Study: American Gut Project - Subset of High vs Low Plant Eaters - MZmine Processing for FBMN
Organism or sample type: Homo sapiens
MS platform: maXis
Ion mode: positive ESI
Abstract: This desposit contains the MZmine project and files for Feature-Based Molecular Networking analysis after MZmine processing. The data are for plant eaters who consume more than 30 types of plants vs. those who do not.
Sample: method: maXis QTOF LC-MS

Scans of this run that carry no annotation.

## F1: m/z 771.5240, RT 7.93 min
strong (>30%): 771.5227
medium (5-30%): 227.2004 545.3309 546.3348
weak (<5%): 228.2052 229.2029 283.2674 311.2948 312.2998 363.1649 487.3254 501.3059 573.3649 767.5747

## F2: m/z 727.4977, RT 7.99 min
strong (>30%): 501.3021 727.4976
medium (5-30%): 227.2007 319.1371 502.3063
weak (<5%): 228.2031 255.2369 311.2978 443.2944 473.2695 503.3079 527.3183 529.3334 725.5282

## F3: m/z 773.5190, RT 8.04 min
strong (>30%): 773.5196
medium (5-30%): 171.1393 227.2011 283.2655 311.2964 771.5255
weak (<5%): 95.0869 117.0907 123.1157 255.2353 284.2620 309.2795 312.2968 629.3909

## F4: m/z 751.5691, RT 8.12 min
strong (>30%): 227.2006
medium (5-30%): 171.1369 199.1701 228.2039 255.2312 283.2637

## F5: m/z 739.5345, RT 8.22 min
strong (>30%): 739.5339
medium (5-30%): 227.2009 228.2035 367.3594
weak (<5%): 133.0848 171.1403 199.1704 255.2283 283.2664 309.2799 310.2782 311.2867 368.3640 736.5965

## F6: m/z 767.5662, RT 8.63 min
strong (>30%): 227.2009 255.2318 767.5646
medium (5-30%): 117.0920 199.1706 228.2022 256.2357 311.2952 764.6207 765.6280
weak (<5%): 171.1374 283.2664 309.2819 763.6093

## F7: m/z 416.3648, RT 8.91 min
strong (>30%): 151.0753 416.3647
medium (5-30%): 122.0731 123.0809 150.0671 152.0802 191.1058
weak (<5%): 135.0785 177.0903 205.1220

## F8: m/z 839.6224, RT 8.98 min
strong (>30%): 839.6227
medium (5-30%): 227.2006 255.2320 283.2628 836.6804
weak (<5%): 199.1686 228.2036 256.2347 284.2640 309.2793 310.2828 311.2886 835.6683 837.6824

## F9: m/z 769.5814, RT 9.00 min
strong (>30%): 769.5807
weak (<5%): 227.2012 228.2031 255.2322 256.2365 283.2622 284.2670 311.2947 541.3659

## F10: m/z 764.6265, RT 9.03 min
strong (>30%): 227.2009 255.2321 283.2627 764.6249
medium (5-30%): 228.2032 256.2354 284.2658

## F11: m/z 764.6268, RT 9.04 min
strong (>30%): 227.2014 255.2323 283.2634 764.6243
medium (5-30%): 228.2022 256.2341 284.2674 311.2930

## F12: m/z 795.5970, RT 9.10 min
strong (>30%): 795.5994
medium (5-30%): 227.2007 228.2039 255.2315 283.2617
weak (<5%): 117.0911 175.1342 284.2672 285.2682 309.2797 310.2812 311.2946 792.6581 793.6533

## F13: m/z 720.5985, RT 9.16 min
strong (>30%): 227.2012 255.2307 283.2637 720.5920
medium (5-30%): 175.1334 199.1697 228.2063 256.2319 284.2666 309.2829 311.2932 416.3262 469.3072 525.3712

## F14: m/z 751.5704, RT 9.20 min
strong (>30%): 751.5687
medium (5-30%): 227.2012 255.2366 283.2619 284.2665 749.6263
weak (<5%): 81.0314 117.0872 228.2026 309.2791 429.3628 551.3986 748.5209 748.6238

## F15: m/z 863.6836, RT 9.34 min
strong (>30%): 227.2007 255.2318 283.2632 311.2945
medium (5-30%): 228.2049 256.2365 284.2660 312.2995

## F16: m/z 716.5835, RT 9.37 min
strong (>30%): 414.2987
medium (5-30%): 121.1014 145.1035 147.1154 187.1495 211.1462 215.1772 243.1717 321.2556 339.2689 415.3037
weak (<5%): 161.1306 243.2135 297.2685

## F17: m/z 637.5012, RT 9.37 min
strong (>30%): 637.5023
medium (5-30%): 227.2001 309.2811 311.2924 635.3940
weak (<5%): 283.2767 297.2508 354.3346 373.1860 396.3504 401.4022 559.4297 565.3807 620.6552

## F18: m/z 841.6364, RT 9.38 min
strong (>30%): 841.6370
weak (<5%): 227.1980 255.2319 256.2364 283.2601 284.2656 311.2945 312.2979 837.6882 838.6896

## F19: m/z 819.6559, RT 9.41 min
strong (>30%): 227.1999 255.2321 283.2628 311.2946
medium (5-30%): 228.2046 256.2367 284.2670 312.3000

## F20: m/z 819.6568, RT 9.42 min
strong (>30%): 227.2002 255.2310 283.2641 311.2953
medium (5-30%): 228.2020 256.2368 284.2639 312.2991

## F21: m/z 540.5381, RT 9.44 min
strong (>30%): 284.2941 522.5245
medium (5-30%): 125.0951 228.2321 254.2800 256.2638 266.2874 267.2895 274.2669 282.2814 285.2979 504.5154 523.5224 523.5565

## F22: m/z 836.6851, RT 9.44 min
strong (>30%): 283.2626 311.2944 312.3000
medium (5-30%): 227.2005 228.2103 255.2299 284.2662 836.6852
weak (<5%): 313.2988 327.3100

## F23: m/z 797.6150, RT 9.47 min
strong (>30%): 797.6133
weak (<5%): 227.1978 255.2314 256.2332 257.2446 283.2650 310.2929 513.3350 569.3997 725.0065 778.5903 795.5392

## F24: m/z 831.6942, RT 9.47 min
strong (>30%): 283.2643 311.2942
medium (5-30%): 284.2690 312.2991
weak (<5%): 227.2023

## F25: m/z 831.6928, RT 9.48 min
strong (>30%): 283.2636 311.2937
medium (5-30%): 284.2652 312.2972

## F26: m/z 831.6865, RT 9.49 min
strong (>30%): 283.2621 311.2942
medium (5-30%): 284.2658 312.2997

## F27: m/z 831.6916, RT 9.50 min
strong (>30%): 283.2623 311.2953
medium (5-30%): 284.2677 285.2664 312.2965

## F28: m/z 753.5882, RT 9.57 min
strong (>30%): 753.5854
weak (<5%): 133.0865 181.1973 221.0760 228.2011 255.2320 267.2656 284.2710 470.3076 683.5178 749.6572 751.5490

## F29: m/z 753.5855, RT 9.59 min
strong (>30%): 753.5840
weak (<5%): 255.2267 283.2664 309.2711 751.8595

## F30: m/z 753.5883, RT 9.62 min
strong (>30%): 753.5872
weak (<5%): 81.0335 93.0733 160.0491 231.1964 273.1583 341.1487 376.3251 697.6285 710.4058 723.5767 750.5433 751.4923 751.6794

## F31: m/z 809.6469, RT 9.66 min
strong (>30%): 809.6486
weak (<5%): 283.2611 309.2831 311.2897 327.1400 525.3779 527.3840 718.6542 802.4620 805.6942 806.6226 807.6768

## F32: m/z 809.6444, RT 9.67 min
strong (>30%): 809.6485
weak (<5%): 98.1057 131.1079 284.2663 309.2719 311.2906 312.2975 410.1069 469.3200 719.4351 805.5523 805.6126 806.6242 807.5705

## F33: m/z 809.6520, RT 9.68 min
strong (>30%): 809.6477
weak (<5%): 283.2370 283.2664 284.2592 307.2542 308.2657 309.2759 309.2992 311.3021 681.4738 696.1312 805.6390 805.7051 806.6005

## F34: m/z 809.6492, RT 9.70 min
strong (>30%): 809.6494
weak (<5%): 175.1494 186.9001 285.2681 307.2609 308.2791 309.2780 311.2947 432.3226 459.4008 553.4050 599.3433 800.9819 806.5912

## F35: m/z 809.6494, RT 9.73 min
strong (>30%): 809.6490
medium (5-30%): 311.2953
weak (<5%): 266.2810 269.2443 308.2644 312.2946 525.3622 587.2471 740.2651 781.2966 802.2388 806.5139 807.5635 807.9243

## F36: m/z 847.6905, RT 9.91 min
strong (>30%): 283.2637
medium (5-30%): 255.2335 284.2690 311.2935

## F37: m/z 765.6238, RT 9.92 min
strong (>30%): 765.6207
medium (5-30%): 763.5206
weak (<5%): 263.0922 298.0307 308.2274 308.2672 311.2932 312.2979 317.2470 373.2474 414.2980 435.7101 452.3076 763.8597

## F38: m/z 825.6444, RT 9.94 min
strong (>30%): 825.6407
weak (<5%): 103.0756 133.0829 173.1194 210.1160 264.2693 283.2664 284.2573 569.4055 570.4193 812.3045 821.5031 821.6879 822.6925

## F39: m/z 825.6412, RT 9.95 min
strong (>30%): 825.6425
weak (<5%): 283.2662 284.2718 468.3327 569.4150 794.4931 798.9485 821.6793 823.6486

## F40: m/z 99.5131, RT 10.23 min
strong (>30%): 88.0045 97.0108 99.5132
medium (5-30%): 88.0238 90.4875 97.1694 97.2549

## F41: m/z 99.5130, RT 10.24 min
strong (>30%): 97.0098
medium (5-30%): 87.0061 88.0065 89.0030 98.0100

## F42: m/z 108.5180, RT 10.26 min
strong (>30%): 88.0058 97.0108 98.0150 106.0152
medium (5-30%): 86.0062 87.1135 93.0080 96.0096 97.9494 99.9477 100.0134 102.9432

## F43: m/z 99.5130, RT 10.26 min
strong (>30%): 97.0102
medium (5-30%): 87.0050 88.0061 96.0130 98.0062

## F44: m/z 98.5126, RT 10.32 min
strong (>30%): 87.0052 96.0099 97.0118
medium (5-30%): 78.0008 87.0274 88.0041 89.9507 90.9492

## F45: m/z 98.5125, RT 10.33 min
strong (>30%): 87.0061 96.0106 97.0098
medium (5-30%): 86.9791 87.1072 88.0258 95.0125
weak (<5%): 77.9971 86.0044 89.0022 96.1340

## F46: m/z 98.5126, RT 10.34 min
strong (>30%): 87.0042 95.0105 96.0094
medium (5-30%): 77.9992 86.0068 88.9627 89.0083 92.9539 97.0083

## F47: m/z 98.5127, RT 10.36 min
strong (>30%): 87.0043 96.0089
medium (5-30%): 78.0001 79.0178 86.0087 87.0641 95.0036 95.0326 95.9871 97.0103
weak (<5%): 92.9469

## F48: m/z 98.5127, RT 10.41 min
strong (>30%): 87.0043 96.0100
medium (5-30%): 86.0071 90.9494 95.0118

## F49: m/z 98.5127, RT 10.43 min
strong (>30%): 87.0052 96.0095
medium (5-30%): 86.0078 88.0250 90.9473 95.0113
weak (<5%): 96.9449

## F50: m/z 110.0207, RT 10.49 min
strong (>30%): 87.0042 96.0101
medium (5-30%): 78.0594 86.0062 94.9730 95.9904 97.9514 98.0160 99.9399 101.0180 102.1256
weak (<5%): 99.0136

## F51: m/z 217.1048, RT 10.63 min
strong (>30%): 217.1032
medium (5-30%): 83.0897 114.9743 131.0025 131.9722 133.9270 159.0015 166.9406 192.9729 205.9296 213.9090 213.9919
weak (<5%): 175.9761

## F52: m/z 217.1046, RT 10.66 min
strong (>30%): 217.1035
medium (5-30%): 79.0534 86.9458 92.9006 106.9682 113.9578 130.9685 145.0964 148.0645 148.9880 177.0026 178.9853 195.9717

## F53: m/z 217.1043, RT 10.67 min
strong (>30%): 217.1048
medium (5-30%): 88.1225 114.9690 125.9604 132.9742 144.9754 147.9742 158.9996 164.9813 173.0749 175.9754 188.9822 193.0034 194.9958

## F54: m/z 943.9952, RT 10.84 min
strong (>30%): 943.9880
medium (5-30%): 259.0992 385.1852 393.7782 479.7037 605.9383 623.5785 663.4080 685.4172 717.4533 720.2172 724.7351 780.4052 855.2966

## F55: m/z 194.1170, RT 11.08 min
strong (>30%): 194.1158
medium (5-30%): 107.0521 135.0433 136.9456 143.0504 154.0130 164.9475 165.9617 168.9403 168.9933 169.9479 170.9708 188.9224
weak (<5%): 102.9517

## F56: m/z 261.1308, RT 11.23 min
strong (>30%): 79.0556 98.0600 149.0921 162.0871 166.9829 174.9929 180.8900 193.1421 195.9760 214.0266 220.9503 228.8648 237.9462 248.8885

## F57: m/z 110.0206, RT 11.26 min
strong (>30%): 87.0054 96.0102
medium (5-30%): 86.0046 86.0505 90.9518 95.0109 99.0139 104.0172 105.0155

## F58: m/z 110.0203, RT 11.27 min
strong (>30%): 87.0057 96.0103
medium (5-30%): 77.9982 85.9482 86.0077 90.9461 95.0130 97.0118 98.0077 99.0139 99.9518 102.8880 105.0157
weak (<5%): 106.0685

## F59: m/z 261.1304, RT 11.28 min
strong (>30%): 261.1299
medium (5-30%): 146.0889 164.9869 173.0988 175.0051 188.9241 201.1088 214.9328 225.8873 236.8887 257.9820
weak (<5%): 253.8674

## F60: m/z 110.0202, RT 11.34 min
strong (>30%): 86.0079 87.0047 96.0103
medium (5-30%): 86.9772 95.0127 99.9482

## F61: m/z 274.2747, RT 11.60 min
strong (>30%): 274.2763
medium (5-30%): 82.9452 102.0879 121.1018 161.1084 187.1189 199.1647 254.8920

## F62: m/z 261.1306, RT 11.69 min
strong (>30%): 261.1303
medium (5-30%): 215.9037
weak (<5%): 232.8977

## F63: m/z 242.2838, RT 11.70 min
strong (>30%): 242.2829
medium (5-30%): 85.1007 151.0328 177.0777 223.1671 226.1718

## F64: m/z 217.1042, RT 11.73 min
strong (>30%): 217.1046
medium (5-30%): 109.0398 142.0751 174.1931
weak (<5%): 109.1023

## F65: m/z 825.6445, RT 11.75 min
strong (>30%): 825.6443
medium (5-30%): 283.2613 284.2694
weak (<5%): 210.1295 211.0399 309.2765 311.2967 312.2932 447.2342 784.9645 805.2296 821.6938 823.5720 823.6292

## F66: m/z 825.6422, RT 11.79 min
strong (>30%): 825.6441
medium (5-30%): 283.2626
weak (<5%): 118.1002 147.0518 237.1200 255.1491 255.2314 284.2684 369.3341 569.4056 587.5107 646.6146 821.6846 823.1833

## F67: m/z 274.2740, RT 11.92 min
strong (>30%): 274.2722
medium (5-30%): 106.0874 127.0572 128.1073 212.2358 230.2548 256.2676 272.2896
weak (<5%): 89.0599 249.8906 257.2646

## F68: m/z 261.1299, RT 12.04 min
strong (>30%): 261.1312
medium (5-30%): 149.0563 152.1525 172.1108 194.8822 202.1394 214.9011
weak (<5%): 145.1019

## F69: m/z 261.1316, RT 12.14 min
strong (>30%): 261.1303
medium (5-30%): 87.0428 226.8934 242.1856 257.0270 259.1249
weak (<5%): 244.9792

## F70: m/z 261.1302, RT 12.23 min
strong (>30%): 261.1296
medium (5-30%): 138.1015 213.8872 230.1639

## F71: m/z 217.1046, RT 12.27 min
strong (>30%): 217.1045
medium (5-30%): 81.0708 83.0897 149.0938 176.1230 198.1185

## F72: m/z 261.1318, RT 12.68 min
strong (>30%): 261.1279
medium (5-30%): 124.0844 127.9896 186.0005 190.8741 208.8931 210.8965 219.1562 235.1429 236.9685 237.0326 254.8939 259.1189
weak (<5%): 219.9318

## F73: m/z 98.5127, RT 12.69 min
strong (>30%): 87.0056 96.0097
medium (5-30%): 86.0074 95.0126

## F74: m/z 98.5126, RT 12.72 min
strong (>30%): 87.0061 96.0100
medium (5-30%): 84.9497 86.0077 88.0056 90.9476 95.0122

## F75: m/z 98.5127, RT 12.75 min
strong (>30%): 87.0052 96.0105 97.0100
medium (5-30%): 86.0081 95.0111

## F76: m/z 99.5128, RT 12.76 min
strong (>30%): 87.0049 96.0102 97.0103
medium (5-30%): 77.9982 88.0058 97.0881

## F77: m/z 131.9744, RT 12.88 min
strong (>30%): 88.0064 90.9035 90.9492 99.0035 107.9776 108.9143 108.9921 113.9647 116.9588 117.0140 122.0169 131.9778
medium (5-30%): 98.0080 107.9500

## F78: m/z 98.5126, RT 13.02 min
strong (>30%): 96.0106
medium (5-30%): 79.0219 84.0085 85.9864 86.0080 87.0054 95.0109
weak (<5%): 78.0010 88.9537
